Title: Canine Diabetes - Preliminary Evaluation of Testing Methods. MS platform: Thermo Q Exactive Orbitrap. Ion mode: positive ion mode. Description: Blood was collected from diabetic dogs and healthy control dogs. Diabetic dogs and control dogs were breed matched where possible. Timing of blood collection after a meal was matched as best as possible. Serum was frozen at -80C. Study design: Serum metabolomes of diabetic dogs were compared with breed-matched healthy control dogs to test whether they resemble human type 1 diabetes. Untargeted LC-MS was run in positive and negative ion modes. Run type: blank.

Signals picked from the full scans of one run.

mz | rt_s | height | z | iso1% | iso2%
132.9979 | 321 | 9.6e4 | - | - | -
129.0543 | 322 | 7.1e4 | - | - | -
142.9616 | 325 | 9.4e4 | - | - | -
151.0086 | 325 | 6.3e4 | - | - | -
114.9709 | 326 | 8.9e4 | - | - | -
98.9842 | 328 | 3.6e5 | - | - | -
142.9617 | 330 | 1.0e5 | - | - | -
129.0544 | 332 | 6.7e4 | - | - | -
142.9618 | 335 | 1.1e5 | - | - | -
142.9614 | 339 | 8.8e4 | - | - | -
90.5482 | 340 | 6.7e4 | - | - | -
142.9615 | 341 | 9.5e4 | - | - | -
138.9858 | 342 | 8.0e4 | - | - | -
88.5209 | 342 | 9.0e4 | - | - | -
142.9615 | 344 | 9.7e4 | - | - | -
90.5026 | 345 | 7.6e4 | - | - | -
167.9767 | 345 | 1.2e5 | - | - | -
82.0222 | 346 | 8.5e4 | - | - | -
107.0329 | 347 | 8.5e4 | - | - | -
177.9573 | 348 | 8.6e4 | - | - | -
142.9617 | 349 | 1.0e5 | - | - | -
129.0520 | 350 | 9.3e4 | - | - | -
90.5484 | 351 | 9.2e4 | - | - | -
83.0373 | 354 | 6.5e4 | - | - | -
134.0446 | 355 | 1.0e5 | - | - | -
90.0551 | 355 | 3.5e5 | - | - | -
142.9616 | 356 | 6.7e4 | - | - | -
102.0130 | 356 | 7.9e4 | - | - | -
142.9613 | 357 | 6.4e4 | - | - | -
224.1275 | 358 | 8.5e4 | - | - | -
211.0020 | 358 | 8.9e4 | - | - | -
90.5485 | 358 | 1.0e5 | - | - | -
90.5029 | 361 | 9.9e4 | - | - | -
198.0004 | 363 | 6.1e4 | - | - | -
83.0372 | 364 | 7.8e4 | - | - | -
90.5041 | 365 | 9.6e4 | - | - | -
157.0832 | 366 | 3.5e5 | 1 | 6 | -
151.0349 | 366 | 2.7e5 | - | - | -
77.9985 | 366 | 1.3e5 | - | - | -
119.0009 | 366 | 1.6e5 | - | - | -
126.0272 | 367 | 6.1e4 | - | - | -
104.5232 | 367 | 1.0e5 | - | - | -
90.5035 | 368 | 1.0e5 | - | - | -
123.0486 | 369 | 8.8e4 | 1 | 14 | -
90.5498 | 369 | 8.5e4 | - | - | -
77.9985 | 369 | 1.2e5 | - | - | -
126.0272 | 370 | 6.1e4 | - | - | -
77.9985 | 372 | 1.3e5 | - | - | -
195.1101 | 373 | 8.6e4 | - | - | -
198.2086 | 373 | 1.0e5 | - | - | -
156.1017 | 373 | 7.7e4 | - | - | -
83.5358 | 374 | 1.2e5 | - | - | -
162.9976 | 375 | 4.3e5 | - | - | -
83.5169 | 375 | 7.3e4 | - | - | -
202.1797 | 375 | 9.5e4 | - | - | -
70.5141 | 377 | 6.2e4 | - | - | -
131.0813 | 377 | 1.9e5 | - | - | -
90.5499 | 377 | 8.2e4 | - | - | -
172.9561 | 377 | 1.9e5 | - | - | -
129.0656 | 377 | 8.4e4 | - | - | -
173.0781 | 379 | 8.7e4 | - | - | -
77.9985 | 381 | 1.5e5 | - | - | -
199.9961 | 381 | 1.1e5 | - | - | -
102.0062 | 381 | 6.7e4 | - | - | -
108.0807 | 381 | 7.3e4 | - | - | -
90.5060 | 381 | 7.9e4 | - | - | -
70.5141 | 381 | 6.4e4 | - | - | -
90.5496 | 382 | 1.0e5 | - | - | -
102.0623 | 382 | 6.5e4 | - | - | -
83.0372 | 383 | 1.1e5 | - | - | -
104.0081 | 383 | 7.2e4 | - | - | -
90.5057 | 385 | 8.4e4 | - | - | -
90.5065 | 385 | 8.4e4 | - | - | -
70.5141 | 385 | 6.2e4 | - | - | -
74.0601 | 387 | 1.2e5 | - | - | -
185.6263 | 387 | 2.5e5 | 2 | 24 | -
370.2452 | 387 | 6.3e4 | 1 | 24 | -
123.0802 | 387 | 3.1e5 | - | - | -
90.5065 | 387 | 7.4e4 | - | - | -
90.5496 | 388 | 1.1e5 | - | - | -
165.1131 | 388 | 6.5e4 | - | - | -
73.5317 | 388 | 7.7e4 | - | - | -
83.5169 | 389 | 1.1e5 | - | - | -
77.9985 | 389 | 1.5e5 | - | - | -
102.0131 | 390 | 6.9e4 | - | - | -
90.5497 | 391 | 1.1e5 | - | - | -
77.9985 | 391 | 1.5e5 | - | - | -
70.5141 | 391 | 6.3e4 | - | - | -
82.0222 | 392 | 2.6e5 | - | - | -
90.5047 | 392 | 1.2e5 | - | - | -
140.1067 | 392 | 1.8e5 | 1 | 11 | -
83.5168 | 393 | 1.1e5 | - | - | -
90.5067 | 394 | 1.1e5 | - | - | -
77.9985 | 395 | 1.8e5 | - | - | -
90.5026 | 395 | 1.1e5 | - | - | -
102.0058 | 395 | 9.8e4 | - | - | -
77.9985 | 397 | 1.7e5 | - | - | -
74.0600 | 397 | 1.3e5 | - | - | -
90.5481 | 397 | 1.2e5 | - | - | -
83.5169 | 398 | 1.2e5 | - | - | -
73.5316 | 398 | 7.4e4 | - | - | -
85.0759 | 398 | 6.8e4 | - | - | -
166.1223 | 399 | 1.1e5 | - | - | -
217.1042 | 399 | 4.1e5 | 1 | 9 | -
195.1213 | 399 | 3.9e5 | 1 | 8 | -
240.1798 | 399 | 1.1e5 | - | - | -
77.9985 | 399 | 1.7e5 | - | - | -
102.0629 | 399 | 7.5e4 | - | - | -
102.0067 | 400 | 1.1e5 | - | - | -
82.0221 | 400 | 2.9e5 | - | - | -
83.5169 | 400 | 1.2e5 | - | - | -
82.0221 | 401 | 3.4e5 | - | - | -
70.5141 | 401 | 6.9e4 | - | - | -
88.5091 | 401 | 6.1e4 | - | - | -
102.0633 | 401 | 7.2e4 | - | - | -
74.0601 | 402 | 1.4e5 | - | - | -
90.5067 | 403 | 1.0e5 | - | - | -
77.9985 | 403 | 1.9e5 | - | - | -
83.5169 | 403 | 1.2e5 | - | - | -
234.1230 | 403 | 1.5e5 | - | - | -
90.5481 | 403 | 1.1e5 | - | - | -
83.5168 | 404 | 1.2e5 | - | - | -
111.0914 | 404 | 6.1e4 | - | - | -
83.0372 | 404 | 7.8e4 | - | - | -
100.0288 | 405 | 3.6e5 | - | - | -
91.5236 | 405 | 1.9e5 | - | - | -
102.0062 | 405 | 1.1e5 | - | - | -
74.0600 | 405 | 1.5e5 | - | - | -
83.5169 | 405 | 1.3e5 | - | - | -
88.0757 | 406 | 1.8e5 | - | - | -
90.5064 | 406 | 8.6e4 | - | - | -
247.1658 | 406 | 1.6e5 | - | - | -
90.5030 | 406 | 1.2e5 | - | - | -
73.5316 | 406 | 8.6e4 | - | - | -
190.9925 | 407 | 1.1e5 | - | - | -
90.0086 | 407 | 6.9e4 | - | - | -
90.5481 | 407 | 1.3e5 | - | - | -
82.0191 | 407 | 8.4e4 | - | - | -
77.9985 | 409 | 1.7e5 | - | - | -
83.5169 | 409 | 1.2e5 | - | - | -
90.5064 | 409 | 9.6e4 | - | - | -
199.0290 | 409 | 7.1e4 | - | - | -
82.0221 | 410 | 3.7e5 | - | - | -
88.0757 | 410 | 1.8e5 | - | - | -
74.0600 | 410 | 1.5e5 | - | - | -
90.5065 | 410 | 9.9e4 | - | - | -
165.1127 | 411 | 1.3e5 | - | - | -
187.0936 | 411 | 1.1e5 | - | - | -
77.9985 | 411 | 1.8e5 | - | - | -
90.5066 | 412 | 1.1e5 | - | - | -
116.0018 | 412 | 7.2e4 | - | - | -
114.0261 | 412 | 6.5e4 | - | - | -
99.0138 | 412 | 3.3e5 | - | - | -
186.9558 | 412 | 2.7e5 | - | - | -
122.0963 | 412 | 2.4e5 | 1 | 11 | -
88.5091 | 412 | 6.9e4 | - | - | -
83.5169 | 412 | 1.6e5 | - | - | -
102.0621 | 412 | 1.4e5 | - | - | -
73.5317 | 412 | 9.8e4 | - | - | -
210.1119 | 413 | 2.0e5 | - | - | -
77.9985 | 413 | 1.8e5 | - | - | -
102.0073 | 413 | 1.5e5 | - | - | -
83.0371 | 413 | 7.6e4 | - | - | -
90.5482 | 414 | 1.4e5 | - | - | -
137.0958 | 414 | 7.3e4 | - | - | -
74.0600 | 414 | 1.7e5 | - | - | -
90.5065 | 414 | 7.4e4 | - | - | -
90.5065 | 414 | 1.2e5 | - | - | -
70.5141 | 415 | 7.0e4 | - | - | -
91.5236 | 416 | 1.8e5 | - | - | -
88.0757 | 416 | 1.8e5 | - | - | -
77.9985 | 417 | 1.8e5 | - | - | -
83.5169 | 417 | 1.6e5 | - | - | -
90.5066 | 417 | 1.1e5 | - | - | -
130.0650 | 417 | 1.0e5 | - | - | -
183.0989 | 417 | 7.2e4 | - | - | -
82.0191 | 417 | 7.1e4 | - | - | -
102.0639 | 417 | 8.4e4 | - | - | -
73.5317 | 417 | 7.5e4 | - | - | -
91.5237 | 418 | 1.8e5 | - | - | -
83.5168 | 418 | 1.4e5 | - | - | -
90.5060 | 418 | 1.1e5 | - | - | -
102.0058 | 418 | 1.5e5 | - | - | -
82.0221 | 418 | 4.0e5 | - | - | -
90.5063 | 418 | 1.1e5 | - | - | -
74.0601 | 419 | 1.9e5 | - | - | -
73.5316 | 419 | 9.8e4 | - | - | -
97.5144 | 419 | 3.6e5 | - | - | -
123.0402 | 420 | 1.1e5 | - | - | -
105.0209 | 420 | 6.7e4 | - | - | -
88.0757 | 420 | 2.1e5 | - | - | -
83.5169 | 420 | 1.5e5 | - | - | -
82.0191 | 420 | 9.3e4 | - | - | -
77.9985 | 421 | 1.8e5 | - | - | -
156.9657 | 421 | 8.3e4 | - | - | -
83.0372 | 421 | 8.8e4 | - | - | -
88.5091 | 421 | 7.6e4 | - | - | -
102.0622 | 421 | 1.4e5 | - | - | -
102.1414 | 421 | 6.2e4 | - | - | -
82.0221 | 422 | 4.1e5 | - | - | -
83.5169 | 422 | 1.5e5 | - | - | -
73.5317 | 423 | 9.2e4 | - | - | -
129.0544 | 423 | 7.7e4 | - | - | -
134.0360 | 423 | 1.3e5 | - | - | -
126.0387 | 423 | 7.6e4 | - | - | -
208.1327 | 424 | 1.8e5 | 1 | 16 | -
256.1747 | 424 | 1.9e5 | - | - | -
261.1301 | 424 | 2.7e5 | 1 | 12 | -
239.1482 | 424 | 2.6e5 | 1 | 14 | -
77.9985 | 424 | 1.6e5 | - | - | -
284.2061 | 424 | 8.7e4 | - | - | -
83.5169 | 425 | 1.7e5 | - | - | -
95.0438 | 425 | 1.6e5 | - | - | -
90.5503 | 425 | 7.6e4 | - | - | -
82.0221 | 426 | 4.3e5 | - | - | -
73.5316 | 427 | 9.0e4 | - | - | -
88.0232 | 427 | 2.6e5 | - | - | -
77.9986 | 427 | 1.5e5 | - | - | -
211.0937 | 428 | 6.5e4 | - | - | -
88.0232 | 429 | 2.6e5 | - | - | -
83.5168 | 429 | 1.7e5 | - | - | -
90.5067 | 429 | 1.3e5 | - | - | -
90.0086 | 430 | 7.5e4 | - | - | -
83.5168 | 430 | 1.8e5 | - | - | -
88.0757 | 431 | 1.9e5 | - | - | -
73.5316 | 431 | 9.8e4 | - | - | -
70.5141 | 431 | 6.3e4 | - | - | -
90.5046 | 432 | 1.3e5 | - | - | -
73.5316 | 432 | 1.0e5 | - | - | -
90.5496 | 432 | 1.2e5 | - | - | -
77.9985 | 432 | 1.9e5 | - | - | -
102.0053 | 432 | 1.5e5 | - | - | -
83.0372 | 432 | 6.2e4 | - | - | -
88.0232 | 433 | 2.5e5 | - | - | -
88.5091 | 434 | 7.4e4 | - | - | -
83.0372 | 434 | 6.3e4 | - | - | -
70.5141 | 434 | 6.5e4 | - | - | -
181.0831 | 434 | 6.6e4 | - | - | -
73.5316 | 435 | 9.1e4 | - | - | -
177.1130 | 435 | 7.8e4 | - | - | -
353.2187 | 435 | 6.6e4 | - | - | -
91.5045 | 436 | 6.8e4 | - | - | -
88.0232 | 436 | 2.5e5 | - | - | -
83.0373 | 437 | 6.2e4 | - | - | -
88.5091 | 437 | 7.6e4 | - | - | -
83.5169 | 438 | 1.7e5 | - | - | -
73.5316 | 438 | 1.1e5 | - | - | -
88.0232 | 438 | 2.2e5 | - | - | -
77.9985 | 438 | 2.0e5 | - | - | -
88.0757 | 438 | 1.9e5 | - | - | -
83.0373 | 439 | 7.1e4 | - | - | -
283.1744 | 439 | 1.9e5 | 1 | 16 | -
305.1561 | 440 | 2.4e5 | 1 | 17 | -
102.0607 | 440 | 1.9e5 | - | - | -
90.5068 | 440 | 1.4e5 | - | - | -
90.0086 | 440 | 9.5e4 | - | - | -
146.0382 | 440 | 6.8e4 | - | - | -
83.5169 | 440 | 2.1e5 | - | - | -
83.0373 | 440 | 7.0e4 | - | - | -
96.5260 | 440 | 6.3e4 | - | - | -
70.5141 | 441 | 6.2e4 | - | - | -
90.5501 | 441 | 8.0e4 | - | - | -
102.0069 | 441 | 1.9e5 | - | - | -
73.5316 | 441 | 1.0e5 | - | - | -
74.0601 | 442 | 3.2e5 | - | - | -
91.5045 | 442 | 6.4e4 | - | - | -
77.9985 | 442 | 1.8e5 | - | - | -
73.5316 | 442 | 9.4e4 | - | - | -
302.1953 | 443 | 9.1e4 | - | - | -
82.0190 | 443 | 1.0e5 | - | - | -
130.5088 | 444 | 1.8e5 | - | - | -
225.1092 | 444 | 1.6e5 | - | - | -
94.5209 | 444 | 7.9e4 | - | - | -
83.5168 | 444 | 1.9e5 | - | - | -
88.5090 | 444 | 8.3e4 | - | - | -
82.5185 | 444 | 6.7e4 | - | - | -
88.0232 | 444 | 2.3e5 | - | - | -
198.1197 | 444 | 6.0e4 | - | - | -
90.5065 | 445 | 1.3e5 | - | - | -
109.0415 | 445 | 1.3e5 | - | - | -
73.5316 | 445 | 1.0e5 | - | - | -
102.0063 | 446 | 2.0e5 | - | - | -
95.0438 | 446 | 2.0e5 | - | - | -
83.5169 | 446 | 1.9e5 | - | - | -
90.5066 | 446 | 1.5e5 | - | - | -
91.5044 | 446 | 6.6e4 | - | - | -
113.0959 | 446 | 4.3e5 | 1 | 8 | -
73.5316 | 446 | 9.2e4 | - | - | -
102.1408 | 446 | 6.6e4 | - | - | -
314.1798 | 447 | 7.6e4 | - | - | -
90.5066 | 447 | 1.4e5 | - | - | -
101.9254 | 447 | 7.8e4 | - | - | -
91.0242 | 447 | 3.1e5 | - | - | -
144.0806 | 448 | 7.1e4 | - | - | -
88.0756 | 448 | 2.0e5 | - | - | -
136.1118 | 448 | 2.2e5 | 1 | 12 | -
102.0609 | 448 | 2.0e5 | - | - | -
90.5484 | 448 | 1.2e5 | - | - | -
77.9985 | 449 | 1.7e5 | - | - | -
88.5090 | 449 | 7.7e4 | - | - | -
73.5316 | 449 | 1.0e5 | - | - | -
90.5066 | 450 | 1.4e5 | - | - | -
90.5030 | 450 | 1.2e5 | - | - | -
218.9837 | 450 | 1.2e5 | - | - | -
77.9985 | 450 | 1.8e5 | - | - | -
102.0609 | 451 | 2.1e5 | - | - | -
90.5488 | 451 | 1.3e5 | - | - | -
349.1823 | 452 | 1.4e5 | 1 | 20 | -
90.5061 | 452 | 1.4e5 | - | - | -
327.2004 | 452 | 1.1e5 | - | - | -
73.5316 | 452 | 1.0e5 | - | - | -
102.0062 | 453 | 2.1e5 | - | - | -
77.9985 | 453 | 1.7e5 | - | - | -
73.5316 | 453 | 1.1e5 | - | - | -
83.5169 | 453 | 1.9e5 | - | - | -
126.0050 | 453 | 6.1e4 | - | - | -
83.5168 | 454 | 1.9e5 | - | - | -
123.5541 | 454 | 8.0e4 | - | - | -
194.1746 | 454 | 2.2e5 | 1 | 14 | -
117.0908 | 454 | 2.1e5 | - | - | -
166.1434 | 454 | 2.0e5 | - | - | -
135.0620 | 454 | 1.6e5 | - | - | -
131.1065 | 455 | 2.6e5 | - | - | -
91.5045 | 455 | 6.0e4 | - | - | -
73.0648 | 455 | 2.3e5 | - | - | -
83.5169 | 455 | 1.9e5 | - | - | -
73.5316 | 455 | 9.4e4 | - | - | -
90.5067 | 456 | 1.6e5 | - | - | -
102.0079 | 456 | 1.9e5 | - | - | -
73.5316 | 456 | 1.0e5 | - | - | -
213.1094 | 457 | 7.0e4 | - | - | -
90.5067 | 458 | 1.5e5 | - | - | -
101.9256 | 458 | 7.0e4 | - | - | -
82.0191 | 458 | 8.7e4 | - | - | -
88.5091 | 459 | 8.2e4 | - | - | -
195.0989 | 459 | 8.1e4 | - | - | -
83.5169 | 459 | 1.6e5 | - | - | -
193.1431 | 459 | 1.3e5 | - | - | -
358.2061 | 459 | 1.3e5 | 1 | 22 | -
215.1249 | 459 | 4.0e5 | 1 | 10 | -
102.1411 | 459 | 6.5e4 | - | - | -
90.5067 | 460 | 1.6e5 | - | - | -
102.0055 | 460 | 2.2e5 | - | - | -
91.5045 | 460 | 7.1e4 | - | - | -
70.5141 | 460 | 7.7e4 | - | - | -
83.5169 | 460 | 2.0e5 | - | - | -
90.5485 | 461 | 1.3e5 | - | - | -
83.0372 | 461 | 6.5e4 | - | - | -
77.9985 | 461 | 1.8e5 | - | - | -
88.0232 | 461 | 1.6e5 | - | - | -
82.5184 | 462 | 7.5e4 | - | - | -
73.5316 | 462 | 1.1e5 | - | - | -
388.2531 | 462 | 4.0e5 | 1 | 20 | 5
393.2083 | 462 | 9.8e4 | - | - | -
371.2268 | 462 | 8.2e4 | - | - | -
125.0595 | 462 | 1.0e5 | - | - | -
102.0080 | 462 | 1.8e5 | - | - | -
95.0438 | 463 | 2.0e5 | - | - | -
91.5237 | 463 | 1.8e5 | - | - | -
82.0191 | 464 | 8.9e4 | - | - | -
255.9433 | 464 | 1.2e5 | - | - | -
73.5316 | 464 | 1.1e5 | - | - | -
111.1166 | 464 | 3.0e5 | 1 | 11 | -
83.5168 | 464 | 1.9e5 | - | - | -
88.0232 | 464 | 1.7e5 | - | - | -
112.5196 | 464 | 7.2e4 | - | - | -
91.5045 | 464 | 7.0e4 | - | - | -
88.5090 | 465 | 8.8e4 | - | - | -
243.1823 | 465 | 7.5e4 | - | - | -
102.0611 | 465 | 2.3e5 | - | - | -
114.0733 | 465 | 1.2e5 | - | - | -
70.5141 | 465 | 6.2e4 | - | - | -
102.1414 | 465 | 6.2e4 | - | - | -
82.5185 | 466 | 6.9e4 | - | - | -
83.5169 | 466 | 1.8e5 | - | - | -
88.5090 | 466 | 8.2e4 | - | - | -
204.1379 | 466 | 7.3e4 | - | - | -
115.0753 | 467 | 3.6e5 | 1 | 8 | -
147.0306 | 468 | 1.7e5 | - | - | -
102.0064 | 468 | 2.4e5 | - | - | -
83.5168 | 468 | 2.1e5 | - | - | -
73.5316 | 468 | 1.2e5 | - | - | -
90.5067 | 468 | 1.6e5 | - | - | -
91.5045 | 468 | 6.6e4 | - | - | -
77.9985 | 469 | 1.7e5 | - | - | -
82.0191 | 469 | 1.2e5 | - | - | -
402.2325 | 469 | 8.7e4 | 1 | 14 | -
88.5090 | 470 | 9.8e4 | - | - | -
95.0438 | 470 | 1.9e5 | - | - | -
83.5169 | 470 | 2.2e5 | - | - | -
90.5486 | 470 | 1.3e5 | - | - | -
73.5316 | 470 | 1.2e5 | - | - | -
432.2795 | 471 | 3.3e5 | 1 | 18 | -
208.1326 | 471 | 8.0e4 | - | - | -
88.5090 | 471 | 9.0e4 | - | - | -
70.5141 | 471 | 6.2e4 | - | - | -
91.5045 | 472 | 7.1e4 | - | - | -
77.9985 | 472 | 1.7e5 | - | - | -
88.0757 | 473 | 2.1e5 | - | - | -
90.5067 | 473 | 1.5e5 | - | - | -
